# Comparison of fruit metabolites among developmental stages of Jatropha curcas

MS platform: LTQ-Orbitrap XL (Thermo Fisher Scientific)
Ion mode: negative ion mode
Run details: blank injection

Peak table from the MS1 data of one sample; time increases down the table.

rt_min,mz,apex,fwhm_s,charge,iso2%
54.41,935.559,6.3e5,321,1,-
54.44,866.536,9.7e4,58,-,-
54.47,862.543,6.8e5,321,-,-
54.53,680.548,5.0e5,360,-,-
54.53,938.558,2.7e5,308,-,-
54.53,994.683,1.3e5,189,-,-
54.56,726.535,1.2e5,36,-,-
54.59,1068.704,9.6e4,51,-,-
54.62,551.235,8.9e5,31,1,65
54.62,752.570,8.4e5,328,-,-
54.62,753.562,6.9e5,358,1,-
54.62,1035.818,1.6e5,42,-,-
54.65,1064.699,2.5e6,222,1,25
54.65,680.375,2.5e6,31,1,8
54.65,367.243,8.2e5,29,1,35
54.68,377.272,7.2e5,29,1,4
54.68,691.535,2.4e5,22,1,-
54.68,555.229,1.2e5,25,-,-
54.68,653.295,1.0e5,85,-,-
54.68,1037.797,9.2e4,24,1,-
54.71,1125.668,1.2e5,176,-,-
54.71,994.639,1.1e5,18,1,-
54.71,727.511,9.5e4,24,-,-
54.77,725.531,2.8e5,36,-,-
54.80,299.258,1.3e5,27,-,-
54.80,826.588,1.3e5,116,-,-
54.83,939.552,1.1e5,156,-,-
54.83,755.571,8.7e4,111,-,-
54.89,1036.821,1.2e5,36,1,-
54.92,1302.964,1.6e5,198,-,-
55.01,520.339,1.2e5,166,-,-
55.10,888.461,3.0e5,53,-,-
55.13,832.400,1.6e5,167,-,-
55.13,1200.687,7.9e4,25,-,-
55.16,960.473,1.0e5,51,-,-
55.19,160.956,4.9e6,35,-,-
55.19,752.415,4.7e5,120,-,-
55.19,1359.171,1.1e5,135,-,-
55.29,463.272,4.7e5,379,-,-
55.32,1000.863,9.7e4,51,-,-
